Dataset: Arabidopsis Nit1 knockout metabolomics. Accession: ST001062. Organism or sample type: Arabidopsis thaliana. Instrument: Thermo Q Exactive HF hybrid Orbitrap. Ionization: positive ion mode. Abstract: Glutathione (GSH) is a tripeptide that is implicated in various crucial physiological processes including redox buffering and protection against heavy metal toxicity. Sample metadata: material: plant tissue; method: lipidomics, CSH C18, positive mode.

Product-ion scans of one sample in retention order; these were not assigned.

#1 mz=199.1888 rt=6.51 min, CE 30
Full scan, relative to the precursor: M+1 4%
Product m/z	74.097	83.086	100.076	199.189
Relative intensity	2	1	1	100

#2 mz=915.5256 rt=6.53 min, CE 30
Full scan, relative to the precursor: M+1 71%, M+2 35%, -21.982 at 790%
Product m/z	545.182	549.177	560.204	561.212	563.191	577.207	592.230	604.192	621.197	636.220	637.228	828.558	915.538
Relative intensity	2	3	100	9	24	13	10	3	3	41	21	2	2

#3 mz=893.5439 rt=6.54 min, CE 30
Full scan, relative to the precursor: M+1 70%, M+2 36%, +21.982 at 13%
Product m/z	207.998	455.209	467.169	468.181	481.188	482.195	498.231	513.216	514.221	527.230	539.245	541.212	555.225	582.211	583.219	587.251	614.238	615.245	893.553
Relative intensity	2	5	1	2	25	7	1	2	1	2	9	1	100	3	2	3	78	31	3

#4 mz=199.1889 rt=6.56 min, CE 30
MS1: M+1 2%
Product m/z	74.096	199.189
Relative intensity	1	100

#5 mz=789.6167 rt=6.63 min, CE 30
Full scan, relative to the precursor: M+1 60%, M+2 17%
Product m/z	184.074	639.547	789.616
Relative intensity	1	1	100

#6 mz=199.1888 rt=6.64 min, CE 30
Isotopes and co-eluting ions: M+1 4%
Product m/z	74.097	100.076	199.189
Relative intensity	2	1	100

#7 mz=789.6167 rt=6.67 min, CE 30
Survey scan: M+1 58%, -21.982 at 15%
Product m/z	639.547	789.616
Relative intensity	1	100

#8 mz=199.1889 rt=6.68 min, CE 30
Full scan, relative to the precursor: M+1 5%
Product m/z	74.097	199.189
Relative intensity	2	100

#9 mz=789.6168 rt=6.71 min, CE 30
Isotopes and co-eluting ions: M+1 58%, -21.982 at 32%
Product m/z	639.548	789.617
Relative intensity	1	100

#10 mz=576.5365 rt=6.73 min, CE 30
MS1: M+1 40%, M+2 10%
Product m/z	81.070	95.086	109.101	123.118	219.201
Relative intensity	100	70	49	40	89

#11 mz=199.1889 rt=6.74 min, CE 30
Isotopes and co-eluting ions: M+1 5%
Product m/z	74.097	199.189
Relative intensity	2	100

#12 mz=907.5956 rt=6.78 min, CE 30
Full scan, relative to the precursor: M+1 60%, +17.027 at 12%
Product m/z	95.952	95.959	465.230	479.245	480.252	481.260	488.259	493.261	497.257	511.271	512.277	524.246	525.265	537.253	538.259	552.270	553.282	554.288	555.266	569.280	570.285	584.300	585.308	628.295	775.549	831.580	847.575	848.583	863.606	875.574	907.595
Relative intensity	3	1	4	2	3	2	2	2	9	6	2	2	2	2	2	4	37	2	4	20	6	6	38	3	2	11	7	2	100	4	30

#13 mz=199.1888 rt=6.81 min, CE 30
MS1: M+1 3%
Product m/z	74.096	100.076	199.189
Relative intensity	1	1	100

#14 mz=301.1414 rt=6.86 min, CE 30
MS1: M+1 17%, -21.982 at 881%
Product m/z	106.065	301.142
Relative intensity	1	100

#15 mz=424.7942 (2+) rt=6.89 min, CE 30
Product m/z	79.054	81.070	86.097	93.070	95.086	104.107	105.070	107.086	109.101	119.086	121.102	125.000	133.101	147.117	175.148	177.128	179.143	184.074	185.077	331.263	332.268	333.279	387.290	389.306	424.794	665.514	666.515
Relative intensity	2	2	9	3	2	2	1	2	1	2	2	4	2	1	3	1	2	100	3	8	1	2	10	2	8	10	3

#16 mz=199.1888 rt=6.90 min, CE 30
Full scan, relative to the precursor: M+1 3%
Product m/z	74.097	100.076	199.189
Relative intensity	1	1	100

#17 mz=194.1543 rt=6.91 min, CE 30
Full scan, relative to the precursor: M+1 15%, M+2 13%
Product m/z	98.060	104.071	129.073	135.044	194.154
Relative intensity	1	3	2	3	100

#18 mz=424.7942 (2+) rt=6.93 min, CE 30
Product m/z	79.054	81.070	86.096	93.070	95.086	107.086	109.101	119.085	121.101	125.000	133.101	135.080	175.149	179.143	184.074	185.077	289.216	331.264	387.290	424.794	665.516	666.518
Relative intensity	2	3	10	3	2	2	2	2	2	4	2	1	3	2	100	2	1	9	10	8	9	2

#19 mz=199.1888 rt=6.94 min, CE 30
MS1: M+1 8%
Product m/z	74.096	100.076	199.189
Relative intensity	1	1	100

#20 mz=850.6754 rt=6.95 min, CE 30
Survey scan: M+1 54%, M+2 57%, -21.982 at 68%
Product m/z	86.097	125.000	184.074	185.077	203.054	571.257	670.612	688.623	832.666	850.676
Relative intensity	1	1	13	2	1	1	1	1	1	100

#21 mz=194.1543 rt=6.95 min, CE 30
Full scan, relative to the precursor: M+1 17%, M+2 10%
Product m/z	98.060	104.071	129.073	135.044	194.154
Relative intensity	1	3	2	3	100

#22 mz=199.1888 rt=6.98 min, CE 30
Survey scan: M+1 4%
Product m/z	74.097	199.189
Relative intensity	1	100

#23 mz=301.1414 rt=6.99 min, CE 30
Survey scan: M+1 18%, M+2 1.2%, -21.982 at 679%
Product m/z	214.843	301.142
Relative intensity	2	100

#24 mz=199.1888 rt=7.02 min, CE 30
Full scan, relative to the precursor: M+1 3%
Product m/z	74.097	100.076	199.189
Relative intensity	1	1	100

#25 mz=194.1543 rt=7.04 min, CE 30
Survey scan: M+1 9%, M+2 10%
Product m/z	98.060	104.071	129.073	135.044	194.154
Relative intensity	2	4	2	3	100

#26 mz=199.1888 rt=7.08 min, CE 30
Product m/z	74.096	100.076	199.189
Relative intensity	1	1	100

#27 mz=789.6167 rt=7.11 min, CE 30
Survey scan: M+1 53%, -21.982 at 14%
Product m/z	87.731	87.738	184.074	197.393	789.616
Relative intensity	4	1	1	1	100

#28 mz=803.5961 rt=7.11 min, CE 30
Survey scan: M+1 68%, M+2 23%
Product m/z	81.070	84.938	160.086	200.890	219.200	228.150	294.164	311.162	313.215	370.382	379.225	436.216	447.287	473.304	497.341	498.304	499.320	515.351	541.368	567.380	583.411	597.432	609.425	634.435	635.445	662.606	677.493	702.491	703.508	733.547	745.551	771.564	785.587	803.595
Relative intensity	1	1	2	1	1	1	1	3	2	1	11	1	9	1	1	1	11	6	1	9	2	1	1	1	7	6	1	1	5	1	1	1	38	100

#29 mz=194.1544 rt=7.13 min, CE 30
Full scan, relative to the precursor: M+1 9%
Product m/z	98.060	104.071	129.073	135.044	194.154
Relative intensity	1	3	2	3	100

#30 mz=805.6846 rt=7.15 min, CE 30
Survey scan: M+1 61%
Product m/z	89.517	89.524	201.411	787.585	805.686
Relative intensity	4	1	1	1	100

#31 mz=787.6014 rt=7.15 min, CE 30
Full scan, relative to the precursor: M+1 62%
Product m/z	87.507	87.514	184.073	196.890	787.601
Relative intensity	3	1	1	1	100

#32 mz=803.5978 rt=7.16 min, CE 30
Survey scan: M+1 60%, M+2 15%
Product m/z	121.915	128.012	160.086	200.891	200.908	216.922	219.205	226.098	311.163	365.280	379.226	405.244	421.352	431.257	447.291	461.307	499.322	513.335	515.352	567.384	577.641	581.400	733.558	785.584	803.595
Relative intensity	1	1	1	1	1	1	1	1	3	1	4	1	1	18	1	1	6	3	1	1	1	1	2	36	100

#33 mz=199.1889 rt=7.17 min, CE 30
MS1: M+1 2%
Product m/z	74.096	100.076	199.189
Relative intensity	1	1	100

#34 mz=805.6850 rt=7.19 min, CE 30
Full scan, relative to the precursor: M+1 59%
Product m/z	787.590	805.686
Relative intensity	1	100

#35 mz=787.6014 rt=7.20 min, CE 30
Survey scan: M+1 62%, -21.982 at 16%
Product m/z	184.073	196.890	196.913	787.601
Relative intensity	1	1	1	100

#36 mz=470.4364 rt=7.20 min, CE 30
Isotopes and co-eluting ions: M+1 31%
Product m/z	470.436
Relative intensity	100

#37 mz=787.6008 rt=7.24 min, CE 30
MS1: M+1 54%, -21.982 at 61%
Product m/z	184.074	196.890	196.912	787.601
Relative intensity	1	1	1	100

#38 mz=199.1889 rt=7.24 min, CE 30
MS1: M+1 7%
Product m/z	74.097	199.189
Relative intensity	1	100

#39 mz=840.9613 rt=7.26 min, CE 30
Product m/z	95.086	219.198	243.211	383.369	459.872	517.261	518.260	561.248	562.251	816.250
Relative intensity	12	18	11	100	11	21	16	23	24	13

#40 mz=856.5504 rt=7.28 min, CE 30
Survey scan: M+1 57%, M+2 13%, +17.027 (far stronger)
Product m/z	105.008	110.061	184.074	304.200	640.417	676.653	839.538
Relative intensity	55	57	100	60	69	72	69
